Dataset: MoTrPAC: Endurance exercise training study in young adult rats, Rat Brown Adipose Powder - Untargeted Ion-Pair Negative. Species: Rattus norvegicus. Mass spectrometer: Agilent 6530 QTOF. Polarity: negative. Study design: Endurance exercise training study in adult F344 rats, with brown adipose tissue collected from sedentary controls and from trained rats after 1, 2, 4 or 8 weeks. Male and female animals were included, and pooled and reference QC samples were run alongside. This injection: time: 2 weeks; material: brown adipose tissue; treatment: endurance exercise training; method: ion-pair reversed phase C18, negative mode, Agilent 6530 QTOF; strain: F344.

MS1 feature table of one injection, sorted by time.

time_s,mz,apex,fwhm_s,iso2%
868,1127.114,4.1e3,8,30
868,1144.010,3.7e3,35,-
868,379.142,3.7e3,9,-
868,1106.010,3.2e3,36,-
868,365.220,3.1e3,5,-
868,1082.011,2.9e3,14,-
868,648.311,2.6e3,5,-
868,724.015,2.2e3,12,-
868,961.998,2.1e3,36,-
868,945.989,2.1e3,19,-
869,1096.006,3.1e3,35,-
869,1070.006,3.1e3,41,-
869,1078.006,2.9e3,37,-
869,1060.004,2.9e3,17,-
869,959.997,2.5e3,30,-
869,949.995,2.3e3,35,-
870,494.280,5.7e3,26,-
870,794.925,5.7e3,5,-
870,472.322,4.1e3,5,-
870,995.991,3.5e3,26,-
870,1008.001,3.2e3,37,-
871,389.294,6.7e3,41,-
871,494.311,4.0e3,33,-
871,512.290,2.8e3,9,-
871,1092.999,2.3e3,12,-
871,1017.998,2.3e3,23,-
872,1066.276,4.1e3,7,-
872,868.031,3.4e3,9,-
872,1192.018,2.6e3,13,-
873,388.232,9.7e3,4,-
873,564.296,5.2e3,7,-
873,1122.983,3.1e3,13,-
873,283.253,3.0e3,13,-
873,1132.021,2.7e3,12,-
874,496.294,5.4e3,25,-
874,489.349,4.8e3,14,-
874,586.304,3.0e3,29,-
875,283.230,5.1e3,6,-
875,581.313,4.4e3,5,-
875,974.258,3.7e3,9,-
875,853.185,3.7e3,5,-
875,280.148,3.5e3,33,-
875,611.360,3.3e3,9,-
875,938.160,2.9e3,6,-
875,556.264,2.4e3,14,-
875,963.996,2.3e3,35,-
876,768.211,6.6e3,6,-
876,529.315,4.2e3,4,-
876,573.355,2.2e3,9,-
877,990.965,6.4e3,15,-
877,809.571,6.0e3,18,-
877,1075.953,5.7e3,8,-
877,497.290,3.2e3,5,-
877,570.310,2.9e3,26,-
877,907.990,2.8e3,12,-
877,1132.006,2.3e3,8,-
877,1192.007,2.2e3,12,-
877,995.404,2.1e3,4,-
878,505.330,1.0e4,5,-
878,905.987,9.4e3,13,-
878,279.156,6.2e3,5,-
878,844.924,6.1e3,5,-
878,227.194,5.7e3,6,-
878,745.445,5.3e3,5,-
878,754.499,5.1e3,5,-
878,323.160,4.8e3,9,-
878,518.254,4.0e3,5,-
878,527.311,3.5e3,6,-
878,767.424,2.8e3,5,-
879,393.162,9.6e3,10,-
879,482.115,7.9e3,10,-
879,567.089,6.6e3,11,-
879,1064.430,3.3e3,5,-
880,557.413,7.8e3,5,-
880,1070.182,6.6e3,5,-
880,1155.154,5.1e3,5,-
880,398.135,5.0e3,5,-
880,554.284,2.9e3,15,-
880,987.208,2.2e3,5,-
881,652.067,4.9e3,13,-
881,730.600,3.7e3,15,-
882,199.166,1.0e4,6,-
882,985.211,8.7e3,10,-
882,1000.283,7.6e3,7,-
882,1020.308,4.9e3,7,-
882,483.113,3.5e3,10,-
882,1149.410,2.7e3,6,-
882,568.088,2.6e3,10,-
882,299.151,2.4e3,9,-
882,987.223,2.3e3,6,-
883,398.142,7.6e3,6,-
884,643.287,5.4e3,6,-
884,1084.024,2.2e3,11,-
885,567.351,7.9e3,5,15
885,562.297,4.0e3,4,-
885,382.131,2.9e3,5,-
885,271.227,2.3e3,7,-
885,576.329,2.2e3,5,-
886,1038.016,2.4e3,13,-
887,959.200,8.1e3,5,-
887,1044.177,6.0e3,5,-
887,1129.154,4.4e3,5,-
887,701.290,3.2e3,5,-
887,1081.720,2.9e3,6,-
887,493.337,2.2e3,20,-
888,765.244,7.3e3,3,-
888,741.809,7.1e3,7,-
888,522.304,7.0e3,6,-
888,401.899,6.6e3,13,-
888,656.832,6.3e3,8,-
888,826.788,4.3e3,7,-
888,894.948,4.1e3,5,-
888,489.366,4.0e3,10,-
888,653.246,3.7e3,6,-
888,911.765,3.7e3,7,-
888,996.740,3.5e3,7,-
888,1046.345,3.4e3,7,-
888,494.332,2.9e3,10,-
888,896.341,2.4e3,4,-
888,253.217,2.2e3,6,-
889,544.278,9.0e3,9,-
889,653.300,7.1e3,8,-
889,557.428,6.6e3,8,-
889,132.924,3.8e3,18,-
889,545.275,3.5e3,12,-
889,561.358,3.4e3,23,-
889,434.238,2.5e3,4,-
889,914.274,2.3e3,9,-
889,475.330,2.2e3,17,-
890,750.072,1.1e4,11,10
890,829.296,4.8e3,6,-
890,1005.006,4.7e3,11,-
890,323.188,4.4e3,4,-
890,1089.988,3.5e3,12,-
890,659.342,3.1e3,9,-
890,1174.966,2.6e3,12,-
890,744.320,2.2e3,13,-
891,531.273,9.2e3,5,-
891,835.050,8.2e3,12,-
891,410.237,7.7e3,5,-
891,920.027,5.8e3,11,-
891,1013.267,3.3e3,10,-
891,685.275,2.8e3,5,-
891,1098.245,2.6e3,9,-
891,776.448,2.2e3,4,-
892,651.376,1.0e4,10,-
892,673.358,8.9e3,10,-
892,407.188,8.8e3,10,-
892,826.471,8.1e3,5,19
892,755.212,5.9e3,4,-
892,552.332,5.8e3,7,-
892,848.452,4.6e3,5,-
892,852.584,3.5e3,9,-
892,637.361,3.0e3,9,-
892,933.430,2.8e3,5,-
892,653.377,2.3e3,7,-
892,535.241,2.2e3,5,-
892,669.299,2.2e3,6,-
893,976.306,8.2e3,8,22
893,557.385,5.5e3,5,-
893,592.252,4.7e3,7,-
893,645.308,4.4e3,6,-
893,225.186,3.7e3,7,-
894,751.275,9.5e3,5,-
894,836.253,8.2e3,5,-
894,561.256,6.9e3,4,-
894,929.493,6.0e3,5,-
894,921.230,5.8e3,5,-
894,566.330,5.3e3,6,-
894,531.347,4.9e3,4,-
894,1014.470,3.8e3,5,-
894,802.470,3.4e3,5,-
894,660.347,3.1e3,7,-
894,1099.450,2.3e3,5,-
894,731.209,2.2e3,4,-
895,130.944,8.7e3,18,-
895,568.314,3.7e3,7,-
895,297.246,2.5e3,7,-
896,843.312,7.0e3,10,-
896,758.335,5.9e3,9,-
896,303.233,5.6e3,8,-
896,594.301,5.4e3,4,-
896,694.233,4.9e3,5,-
896,835.514,4.7e3,3,-
896,928.290,4.6e3,11,-
896,367.216,4.6e3,4,-
896,652.379,4.3e3,10,-
896,674.361,4.0e3,10,-
896,864.188,2.4e3,4,-
896,857.497,2.1e3,4,-
896,582.118,2.1e3,13,-
897,609.256,1.0e4,5,-
897,972.371,7.4e3,6,27
897,714.298,6.1e3,4,-
897,1002.321,6.0e3,7,22
897,850.468,5.8e3,5,-
897,811.514,5.6e3,4,-
897,892.515,5.5e3,4,-
897,435.211,4.4e3,4,-
897,1026.320,4.3e3,8,-
897,779.210,3.2e3,6,-
897,872.449,3.0e3,4,-
897,799.275,3.0e3,8,-
897,944.942,2.8e3,8,-
897,884.254,2.5e3,8,-
897,957.429,2.3e3,6,-
897,706.286,2.1e3,6,-
898,570.299,1.0e4,6,-
898,953.494,6.1e3,5,-
898,827.474,4.2e3,4,-
898,485.324,3.4e3,7,-
898,1038.470,3.3e3,5,-
898,825.232,3.0e3,4,-
898,740.256,2.5e3,6,-
898,1123.447,2.4e3,4,-
898,161.093,2.1e3,4,-
899,670.233,9.6e3,5,-
899,755.210,6.5e3,5,-
899,1128.587,4.9e3,5,-
899,840.188,4.3e3,5,-
899,1091.645,3.8e3,4,-
899,925.165,3.2e3,12,-
899,854.502,3.2e3,8,-
899,482.348,3.2e3,5,-
899,527.296,3.2e3,5,-
899,1001.561,2.8e3,6,-
899,411.242,2.2e3,4,-
900,945.231,8.1e3,5,15
900,687.324,8.0e3,5,-
900,684.348,6.0e3,5,-
900,1030.207,5.4e3,5,-
900,543.305,5.3e3,11,-
900,1114.622,4.3e3,4,-
900,1115.186,3.9e3,5,-
900,528.303,3.4e3,5,-
901,655.421,1.0e4,5,16
901,1019.610,8.7e3,5,-
901,741.245,6.6e3,4,-
901,543.308,5.5e3,11,-
901,557.362,5.0e3,5,-
901,826.223,4.1e3,5,-
901,1104.588,3.3e3,4,-
901,1074.318,3.1e3,9,-
901,653.292,2.9e3,4,-
901,1189.563,2.5e3,4,-
901,911.201,2.4e3,5,-
902,995.611,8.7e3,5,19
902,844.516,7.2e3,5,-
902,646.233,5.3e3,5,-
902,1090.622,4.1e3,4,-
902,1080.588,3.9e3,4,-
902,731.211,3.8e3,6,-
902,816.189,3.0e3,5,-
902,540.332,2.9e3,4,-
902,1175.599,2.5e3,4,-
902,929.494,2.3e3,7,-
902,546.286,2.2e3,9,-
903,663.324,9.3e3,6,-
903,1006.208,7.8e3,7,13
903,660.350,7.3e3,6,-
903,271.228,3.6e3,4,-
903,830.501,3.5e3,6,-
903,504.310,2.8e3,6,-
903,915.479,2.4e3,5,-
904,858.533,8.2e3,5,17
904,1091.187,5.1e3,8,-
904,349.205,4.4e3,5,-
904,1176.163,4.2e3,7,-
904,447.216,3.7e3,5,-
904,496.263,3.4e3,5,-
904,943.510,3.3e3,5,-
904,816.482,2.2e3,7,-
904,1028.480,2.1e3,7,-
905,251.202,5.5e3,5,-
905,496.232,4.0e3,5,-
905,519.366,2.5e3,4,-
906,1050.320,8.7e3,7,-
906,767.260,6.3e3,5,-
906,433.236,5.6e3,6,-
906,852.237,5.4e3,5,-
906,937.215,2.8e3,5,-
906,568.251,2.5e3,4,-
906,1072.301,2.3e3,6,-
906,1022.193,2.1e3,4,-
907,307.195,9.1e3,5,-
907,647.322,5.5e3,4,-
907,611.272,5.1e3,4,-
907,567.290,2.7e3,4,-
907,425.182,2.5e3,13,-
907,696.248,2.2e3,5,-
907,1107.169,2.1e3,4,-
908,452.279,1.1e4,5,-
908,628.362,4.5e3,6,-
908,680.366,4.1e3,6,-
908,537.258,2.9e3,4,-
908,716.314,2.5e3,5,-
909,897.232,1.1e4,6,10
909,573.423,7.4e3,5,-
909,982.208,7.0e3,5,-
909,1067.187,6.0e3,5,-
909,1152.163,4.3e3,5,-
909,1052.653,4.1e3,4,-
909,834.532,3.9e3,5,23
909,636.353,3.0e3,6,-
909,1137.631,2.3e3,4,-
909,820.516,2.3e3,4,-
910,367.232,3.7e3,12,-
910,457.401,2.7e3,4,-
910,592.324,2.4e3,6,-
911,571.854,9.2e3,13,-
911,656.832,9.0e3,11,-
911,401.899,7.7e3,13,-
911,572.306,6.2e3,5,-
911,826.787,6.1e3,12,-
911,911.765,4.9e3,12,-
911,523.281,4.4e3,7,-
911,996.742,4.1e3,13,-
911,934.043,3.3e3,10,-
911,473.230,3.2e3,5,-
911,607.262,3.1e3,5,-
911,1166.696,3.0e3,10,-
911,1019.020,2.9e3,10,-
911,593.368,2.7e3,7,-
911,656.366,2.7e3,8,-
912,381.232,1.0e4,5,-
912,486.877,8.9e3,14,-
912,509.156,7.7e3,11,-
912,741.810,7.6e3,11,-
912,594.133,6.9e3,11,17
912,594.269,6.4e3,5,-
912,679.111,6.0e3,11,-
912,764.089,5.4e3,10,-
912,231.944,5.2e3,13,-
912,1081.719,3.8e3,11,-
912,849.065,3.2e3,12,-
912,679.251,3.0e3,5,-
912,297.244,3.0e3,7,-
912,313.172,2.4e3,9,-
912,994.939,2.2e3,7,-
912,743.410,2.1e3,6,-
913,502.295,5.5e3,5,-
913,316.921,4.5e3,14,-
913,438.269,4.3e3,5,-
914,716.257,9.2e3,5,-
914,801.235,8.2e3,4,-
914,526.304,7.3e3,6,-
914,549.320,7.3e3,6,17
914,886.213,6.3e3,5,-
914,719.276,4.9e3,5,-
914,458.350,4.8e3,6,-
914,971.191,4.6e3,6,-
914,804.254,3.7e3,4,-
914,1056.168,3.7e3,5,-
914,570.324,3.1e3,9,-
914,543.326,2.8e3,6,-
914,692.316,2.8e3,5,-
914,1141.146,2.8e3,6,-
914,889.231,2.7e3,4,-
914,205.083,2.3e3,6,-
914,471.264,2.2e3,34,-
914,161.093,2.1e3,7,-
914,383.222,2.1e3,4,-
915,668.314,9.8e3,5,-
915,687.383,9.6e3,5,-
915,563.272,8.2e3,5,-
915,604.363,7.7e3,6,-
915,753.291,7.2e3,4,-
915,425.258,6.2e3,5,-
915,838.269,5.9e3,4,-
915,648.249,4.5e3,4,-
915,684.409,4.0e3,5,-
915,673.369,3.6e3,5,-
915,461.321,3.6e3,6,-
915,1008.223,3.5e3,4,-
915,923.246,3.3e3,4,-
915,733.228,3.1e3,4,-
915,713.353,2.9e3,4,-
915,461.365,2.3e3,6,-
915,652.385,2.1e3,7,-
916,924.370,6.6e3,6,15
916,469.285,4.2e3,6,-
916,460.284,3.1e3,4,-
916,877.167,2.7e3,4,-
916,526.459,2.7e3,3,-
916,482.337,2.5e3,4,-
917,622.234,8.0e3,5,-
917,1078.668,6.0e3,5,-
917,707.212,5.2e3,5,-
917,1019.651,4.5e3,5,-
917,973.626,3.8e3,4,-
917,792.189,3.3e3,4,-
917,513.313,2.8e3,5,-
917,1163.645,2.3e3,3,-
917,299.202,2.2e3,6,-
917,1022.668,2.2e3,4,-
917,1041.635,2.1e3,5,-
918,1032.589,8.8e3,5,18
918,362.195,7.9e3,5,-
918,359.221,7.5e3,5,-
918,534.282,5.9e3,5,-
